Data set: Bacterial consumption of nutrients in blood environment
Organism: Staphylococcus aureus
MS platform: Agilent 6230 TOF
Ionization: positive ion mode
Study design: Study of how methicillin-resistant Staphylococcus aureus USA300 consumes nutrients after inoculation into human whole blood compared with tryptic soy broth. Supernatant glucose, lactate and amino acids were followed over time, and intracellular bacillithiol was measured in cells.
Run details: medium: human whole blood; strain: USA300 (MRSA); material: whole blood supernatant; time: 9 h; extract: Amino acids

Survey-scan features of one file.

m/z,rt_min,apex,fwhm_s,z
385.277,9.22,7.7e3,21,-
505.184,9.22,6.8e3,21,-
342.870,9.23,2.0e4,63,-
124.928,9.25,3.8e4,52,-
635.417,9.25,7.6e3,237,-
290.846,9.27,1.9e4,21,-
233.078,9.27,1.7e4,21,-
526.300,9.27,1.3e4,18,-
321.134,9.27,9.6e3,18,-
230.159,9.27,9.5e3,12,-
594.750,9.27,8.5e3,40,-
662.736,9.27,8.1e3,51,-
460.309,9.27,7.5e3,18,-
372.255,9.27,7.1e3,21,-
534.294,9.28,2.0e4,15,2
277.115,9.28,1.3e4,102,-
591.394,9.28,9.6e3,234,1
276.881,9.28,9.1e3,52,-
445.303,9.28,8.6e3,142,-
575.272,9.28,7.7e3,16,-
385.286,9.28,7.5e3,15,-
601.271,9.28,7.4e3,33,2
459.318,9.30,1.9e4,128,-
290.857,9.30,1.9e4,42,-
358.844,9.30,1.7e4,49,-
567.287,9.30,1.5e4,15,2
517.313,9.30,1.3e4,10,1
510.792,9.30,1.2e4,49,-
442.805,9.30,1.1e4,42,-
526.787,9.30,9.5e3,7,-
208.893,9.30,9.1e3,42,-
182.066,9.30,7.7e3,13,-
464.341,9.30,6.8e3,15,-
609.266,9.30,6.6e3,10,-
206.884,9.32,3.9e4,21,-
525.294,9.32,3.6e4,15,2
533.782,9.32,2.6e4,18,2
567.279,9.32,1.7e4,12,2
90.087,9.32,1.7e4,21,-
472.322,9.32,1.5e4,18,2
82.986,9.32,1.4e4,21,-
475.324,9.32,1.4e4,18,2
197.115,9.32,1.2e4,21,-
120.102,9.32,1.1e4,21,-
397.251,9.32,1.1e4,7,-
567.776,9.32,1.0e4,12,-
112.995,9.32,9.3e3,21,-
473.326,9.32,9.2e3,25,1
559.288,9.32,9.2e3,15,2
575.264,9.32,8.2e3,12,2
182.056,9.32,8.0e3,12,-
357.240,9.32,7.2e3,21,-
678.711,9.32,6.7e3,44,-
472.331,9.33,1.5e4,15,2
401.131,9.33,1.4e4,198,-
485.276,9.33,1.1e4,18,1
163.958,9.33,1.1e4,49,-
182.146,9.33,9.6e3,30,-
429.301,9.33,9.4e3,14,-
374.819,9.33,7.3e3,36,-
206.894,9.35,3.6e4,45,-
484.262,9.35,3.6e4,10,-
293.171,9.35,7.2e3,18,-
228.157,9.35,6.7e3,7,-
274.872,9.37,3.7e4,21,-
415.042,9.37,3.5e4,21,-
241.153,9.37,2.9e4,21,-
394.352,9.37,1.4e4,21,-
405.108,9.37,1.4e4,21,-
127.011,9.37,1.3e4,21,-
442.795,9.37,1.0e4,21,-
358.979,9.37,1.0e4,21,-
208.882,9.37,8.5e3,21,-
266.152,9.37,7.9e3,21,-
374.808,9.37,7.1e3,21,-
881.360,9.38,6.7e3,27,-
274.883,9.40,3.7e4,53,-
241.164,9.40,2.7e4,40,-
139.031,9.42,3.6e4,21,-
123.009,9.42,3.3e4,21,-
84.077,9.42,2.5e4,21,-
144.978,9.42,2.4e4,21,-
146.108,9.42,2.0e4,21,-
358.834,9.42,1.8e4,21,-
87.087,9.42,1.6e4,21,-
87.051,9.42,1.5e4,21,-
83.056,9.42,1.1e4,21,-
311.126,9.42,1.0e4,21,-
55.026,9.42,8.2e3,21,-
202.066,9.42,7.1e3,12,-
409.187,9.42,6.9e3,21,-
124.012,9.42,6.8e3,21,-
113.005,9.43,9.2e3,80,-
123.018,9.45,3.4e4,126,-
322.196,9.45,7.5e3,36,-
131.113,9.47,3.2e4,21,-
69.041,9.47,1.7e4,21,-
75.040,9.47,1.5e4,21,-
399.304,9.47,1.2e4,21,-
146.976,9.47,1.2e4,21,-
